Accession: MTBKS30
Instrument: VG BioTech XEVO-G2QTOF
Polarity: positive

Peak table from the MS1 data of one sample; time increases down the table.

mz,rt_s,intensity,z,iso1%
240.159,750,5.9e2,-,-
559.091,750,4.5e2,1,36
207.158,750,3.5e2,-,-
525.230,751,4.6e2,-,-
236.144,751,4.0e2,-,-
289.139,752,6.8e2,-,-
367.188,752,3.8e2,-,-
226.176,752,5.2e2,-,-
558.101,752,3.9e2,-,-
354.407,753,5.9e2,-,-
559.101,753,3.6e2,-,-
335.200,753,3.6e2,-,-
225.168,753,9.6e2,-,-
130.159,753,6.7e2,1,10
558.094,754,3.8e2,-,-
130.157,754,4.4e2,-,-
349.172,754,4.5e2,-,-
240.163,754,4.0e2,1,18
354.410,754,4.7e2,-,-
153.144,754,4.5e2,-,-
236.959,754,4.1e2,-,-
536.167,754,3.6e2,-,-
525.226,755,4.6e2,1,32
182.189,755,3.9e2,-,-
557.101,755,5.2e2,-,-
130.159,755,8.0e2,1,12
240.163,755,5.1e2,-,-
234.963,755,6.5e2,-,-
200.165,755,8.7e2,1,13
254.156,756,5.4e2,-,-
236.143,756,4.7e2,1,28
202.180,756,6.2e2,-,-
240.158,756,7.7e2,-,-
171.149,757,6.3e2,-,-
104.107,757,1.0e3,-,-
207.157,757,4.0e2,-,-
289.140,757,6.0e2,-,-
112.091,757,4.4e2,-,-
254.154,757,5.0e2,-,-
202.183,758,4.0e2,-,-
351.192,758,4.0e2,1,21
112.087,758,9.4e2,-,-
207.157,759,3.6e2,-,-
200.166,759,3.8e2,-,-
240.160,759,4.5e2,-,-
143.126,759,3.8e2,-,-
525.230,759,4.7e2,-,-
335.198,760,4.1e2,-,-
184.135,760,4.1e2,-,-
335.194,761,4.4e2,-,-
525.234,761,3.8e2,-,-
289.143,761,7.2e2,-,-
226.184,762,4.3e2,-,-
335.200,762,4.1e2,-,-
236.966,762,6.2e2,-,-
234.963,762,5.5e2,-,-
153.135,762,4.0e2,-,-
349.178,762,4.0e2,-,-
365.166,763,4.5e2,-,-
143.125,763,4.7e2,-,-
171.147,764,4.4e2,-,-
236.965,764,4.8e2,-,-
124.086,764,6.8e2,-,-
245.115,765,9.7e2,-,-
335.199,765,5.4e2,-,-
236.963,765,4.5e2,-,-
349.180,765,4.1e2,-,-
112.089,765,4.0e2,-,-
525.226,765,5.7e2,1,22
225.170,766,4.3e2,-,-
409.183,766,7.8e2,-,-
392.040,766,6.7e2,-,-
286.906,766,6.2e2,-,-
169.046,766,4.7e2,-,-
152.037,766,9.0e2,-,-
110.008,766,8.9e2,-,-
251.140,766,8.0e2,-,-
411.091,766,6.2e2,-,-
240.160,766,4.8e2,-,-
497.240,766,3.8e2,-,-
975.552,767,7.8e2,1,53
142.086,767,6.9e2,-,-
200.126,767,6.1e2,-,-
114.016,767,6.0e2,-,-
463.157,767,5.8e2,-,-
411.105,767,5.3e2,-,-
121.065,767,5.3e2,-,-
125.971,767,4.8e2,-,-
135.080,767,4.3e2,-,-
104.070,767,4.2e2,-,-
355.933,767,4.1e2,-,-
351.069,767,4.0e2,-,-
147.952,767,3.7e2,-,-
249.123,767,3.7e2,-,-
113.100,767,9.4e2,-,-
975.531,767,5.8e2,-,-
116.070,767,4.8e2,-,-
438.052,767,4.7e2,-,-
249.048,767,4.2e2,-,-
138.056,767,3.5e2,-,-
382.927,767,5.3e2,-,-
203.563,767,9.5e2,2,38
85.028,767,4.9e2,-,-
275.991,767,4.0e2,-,-
221.993,767,3.6e2,-,-
127.039,767,8.3e2,-,-
200.026,767,6.6e2,-,-
145.049,767,5.7e2,-,-
304.893,767,5.0e2,-,-
220.538,767,9.5e2,-,-
236.993,767,6.3e2,-,-
221.535,767,5.2e2,-,-
163.039,767,9.9e2,-,-
148.060,767,9.3e2,-,-
313.912,767,5.7e2,-,-
84.080,767,4.8e2,-,-
160.025,767,4.7e2,-,-
176.970,767,4.5e2,-,-
256.916,767,4.4e2,-,-
174.960,767,4.2e2,-,-
218.981,767,3.8e2,-,-
313.903,767,9.5e2,-,-
137.963,767,6.4e2,-,-
278.017,767,5.5e2,-,-
314.907,767,4.2e2,-,-
201.020,767,4.0e2,-,-
399.032,767,4.0e2,-,-
95.044,767,4.8e2,-,-
497.258,767,4.7e2,-,-
211.533,767,4.5e2,-,-
231.977,767,4.2e2,-,-
202.997,767,3.6e2,-,-
154.965,768,7.8e2,-,-
132.531,768,7.2e2,-,-
99.967,768,4.1e2,-,-
257.943,768,3.7e2,-,-
293.886,768,9.3e2,-,-
178.989,768,8.4e2,-,-
153.959,768,4.9e2,-,-
257.938,768,4.7e2,-,-
98.961,768,4.5e2,-,-
109.521,768,6.8e2,-,-
182.023,768,5.0e2,-,-
99.512,768,7.9e2,-,-
89.506,768,7.6e2,-,-
332.913,768,3.7e2,-,-
91.007,768,8.4e2,-,-
190.979,768,6.4e2,-,-
92.502,768,5.9e2,-,-
180.006,768,5.7e2,-,-
99.970,768,5.1e2,-,-
154.990,768,4.2e2,-,-
138.978,768,4.2e2,-,-
158.984,768,1.1e3,-,-
176.954,768,6.4e2,-,-
92.003,768,6.1e2,-,-
113.519,768,4.0e2,-,-
153.994,768,3.9e2,-,-
158.987,768,1.0e3,-,-
174.956,768,8.9e2,-,-
117.960,768,6.4e2,-,-
289.978,768,4.2e2,-,-
231.973,768,4.1e2,-,-
203.972,768,4.2e2,-,-
125.985,769,5.4e2,-,-
100.509,769,4.5e2,-,-
102.033,769,5.8e2,-,-
167.011,769,5.5e2,-,-
160.982,769,4.1e2,-,-
256.914,769,5.4e2,-,-
289.982,769,3.8e2,-,-
132.530,770,4.8e2,-,-
174.956,770,4.4e2,-,-
142.988,770,4.5e2,-,-
284.909,771,4.3e2,-,-
224.989,771,3.5e2,-,-
141.955,771,3.5e2,-,-
142.993,771,4.5e2,-,-
224.991,771,3.7e2,-,-
169.981,772,4.4e2,-,-
142.989,772,3.9e2,-,-
125.964,772,3.6e2,-,-
149.987,772,7.3e2,-,-
165.982,772,8.6e2,-,-
140.951,772,5.0e2,-,-
167.998,773,1.0e3,-,-
130.007,773,9.1e2,-,-
143.038,773,4.6e2,-,-
154.990,773,5.8e2,1,17
154.965,773,5.2e2,-,-
174.956,773,7.6e2,-,-
102.012,773,4.5e2,-,-
172.956,773,6.7e2,-,-
176.951,774,4.9e2,-,-
154.993,774,6.3e2,-,-
178.992,774,3.9e2,-,-
282.909,774,6.3e2,-,-
256.915,774,7.9e2,-,-
258.911,774,5.0e2,-,-
182.965,775,3.9e2,-,-
353.836,775,3.7e2,-,-
243.883,775,3.5e2,-,-
160.981,775,4.1e2,-,-
249.917,776,4.0e2,-,-
254.918,776,8.4e2,-,-
223.990,776,5.9e2,-,-
154.968,776,4.5e2,-,-
143.041,776,4.1e2,-,-
90.506,776,4.6e2,-,-
156.991,776,4.0e2,-,-
149.988,777,4.2e2,-,-
102.013,777,4.4e2,-,-
111.521,777,4.6e2,-,-
254.918,777,6.3e2,-,-
186.952,778,3.8e2,-,-
186.982,778,3.8e2,-,-
143.039,778,5.1e2,-,-
144.982,778,5.7e2,-,-
184.985,778,9.5e2,-,-
154.967,780,3.9e2,-,-
98.511,780,5.6e2,-,-
223.990,780,3.8e2,-,-
130.005,781,5.0e2,-,-
159.966,781,4.3e2,-,-
183.992,781,3.9e2,-,-
110.521,781,7.5e2,-,-
169.966,781,7.5e2,-,-
202.951,782,6.8e2,-,-
130.007,782,5.3e2,-,-
126.969,782,4.4e2,-,-
169.964,782,5.1e2,-,-
202.948,783,6.9e2,-,-
182.962,783,6.0e2,-,-
149.989,783,3.6e2,-,-
171.992,784,9.0e2,-,-
111.984,784,3.9e2,-,-
195.994,784,5.6e2,-,-
110.522,784,3.8e2,-,-
96.959,784,3.7e2,-,-
199.992,784,4.4e2,-,-
110.520,785,7.2e2,-,-
143.038,785,3.6e2,-,-
169.980,785,9.3e2,-,-
183.987,785,5.0e2,-,-
140.995,785,3.8e2,-,-
154.964,785,4.4e2,-,-
126.972,785,5.6e2,-,-
90.505,786,3.8e2,-,-
199.987,786,5.0e2,-,-
154.968,787,5.7e2,-,-
154.966,787,5.3e2,-,-
89.506,789,8.7e2,-,-
142.958,789,3.9e2,-,-
182.963,790,4.3e2,-,-
97.969,790,4.9e2,-,-
159.965,790,5.4e2,-,-
169.968,791,4.9e2,-,-
202.953,791,5.4e2,-,-
143.957,791,4.8e2,-,-
199.987,792,4.7e2,-,-
159.964,792,4.4e2,-,-
159.966,793,6.2e2,-,-
142.960,793,4.4e2,-,-
184.989,793,4.2e2,-,-
154.990,794,7.1e2,-,-
139.963,794,4.8e2,-,-
96.961,794,5.5e2,-,-
184.984,794,7.2e2,-,-
202.952,794,5.3e2,-,-
130.008,794,3.9e2,-,-
184.986,794,6.0e2,-,-
143.959,794,4.6e2,-,-
96.960,795,5.4e2,-,-
182.963,795,3.7e2,-,-
142.962,795,3.6e2,-,-
143.962,795,3.6e2,-,-
97.966,796,4.1e2,-,-
159.965,796,6.6e2,-,-
202.950,796,4.6e2,-,-
169.976,796,6.7e2,-,-
111.020,797,5.0e2,-,-
154.992,798,4.3e2,-,-
145.930,798,4.0e2,-,-
169.977,799,3.9e2,-,-
156.966,800,4.2e2,-,-
142.964,800,3.6e2,-,-
202.953,800,3.7e2,-,-
154.991,800,4.7e2,-,-
159.962,800,3.8e2,-,-
169.975,801,5.9e2,-,-
142.963,801,4.4e2,-,-
182.962,801,3.8e2,-,-
171.993,803,6.2e2,-,-
117.931,803,3.6e2,-,-
182.960,804,4.2e2,-,-
118.941,804,4.6e2,-,-
117.936,805,4.1e2,-,-
156.965,805,4.7e2,-,-
163.940,805,3.6e2,-,-
258.887,806,3.6e2,-,-
171.991,806,4.4e2,-,-
159.963,806,7.0e2,-,-
158.005,807,3.7e2,-,-
171.992,807,5.1e2,-,-
159.970,807,4.4e2,-,-
158.002,809,4.4e2,-,-
107.951,809,3.6e2,-,-
145.930,809,4.5e2,-,-
142.960,809,5.9e2,-,-
184.987,809,5.3e2,-,-
258.885,809,3.9e2,-,-
159.963,812,5.3e2,-,-
184.985,813,3.9e2,-,-
117.934,813,4.9e2,-,-
184.984,814,4.3e2,-,-
143.958,814,6.2e2,-,-
142.960,815,5.9e2,-,-
107.953,816,3.6e2,-,-
158.002,817,4.2e2,-,-
159.965,817,5.3e2,-,-
139.962,818,5.7e2,-,-
117.935,819,4.0e2,-,-
117.934,820,5.1e2,-,-
163.939,820,6.5e2,-,-
163.939,823,5.6e2,-,-
145.929,824,4.4e2,-,-
159.968,825,8.8e2,-,-
163.940,825,7.2e2,-,-
163.939,826,5.7e2,-,-
146.937,826,6.4e2,-,-
97.968,826,5.3e2,-,-
136.952,830,4.5e2,-,-
163.939,830,6.1e2,-,-
139.962,831,6.8e2,-,-
142.963,832,4.0e2,-,-
97.970,832,4.2e2,-,-
139.965,832,3.5e2,-,-
143.958,834,6.0e2,-,-
136.951,834,4.8e2,-,-
146.937,836,5.9e2,1,11
136.954,836,4.4e2,-,-
145.930,836,4.6e2,-,-
117.934,836,4.2e2,-,-
136.951,836,6.5e2,-,-
142.961,839,6.0e2,-,-
143.959,840,5.3e2,-,-
107.950,840,3.8e2,-,-
142.959,843,4.6e2,-,-
186.959,843,6.5e2,-,-
186.955,843,8.3e2,-,-
146.938,843,5.8e2,-,-
145.929,844,4.3e2,-,-
159.965,844,5.6e2,-,-
136.953,844,5.3e2,1,18
182.985,845,6.8e2,-,-
136.953,846,4.2e2,-,-
142.963,848,4.3e2,-,-
117.934,849,4.4e2,-,-
113.963,849,9.5e2,-,-
139.962,849,4.4e2,1,16
142.960,849,3.6e2,-,-
107.951,850,5.2e2,-,-
159.968,850,6.5e2,-,-
145.929,851,3.6e2,-,-
143.959,851,5.6e2,-,-
182.983,852,6.6e2,-,-
142.959,852,4.0e2,-,-
139.962,852,3.6e2,-,-
142.961,853,3.6e2,-,-
182.985,854,6.2e2,1,11
143.958,854,6.0e2,-,-
182.983,854,4.7e2,-,-
159.967,855,6.5e2,1,6
159.964,856,3.6e2,-,-
182.983,857,6.6e2,-,-
159.964,857,4.6e2,-,-
159.968,857,5.2e2,-,-
143.960,857,4.1e2,-,-
117.934,859,5.5e2,-,-
143.959,860,4.7e2,-,-
159.965,860,4.3e2,-,-
128.950,861,9.3e2,-,-
159.968,862,5.3e2,-,-
159.965,863,3.9e2,-,-
145.929,863,5.4e2,-,-
118.945,863,4.4e2,-,-
186.956,863,1.1e3,-,-
163.940,865,8.2e2,-,-
182.984,865,5.2e2,-,-
159.967,867,4.7e2,-,-
107.949,868,5.2e2,-,-
184.985,869,3.6e2,-,-
117.935,869,4.0e2,-,-
145.929,870,4.2e2,-,-
113.963,871,8.1e2,-,-
186.956,871,9.2e2,1,18
143.959,872,5.0e2,-,-
158.002,872,3.7e2,-,-
159.968,875,5.2e2,-,-
117.934,876,4.1e2,-,-
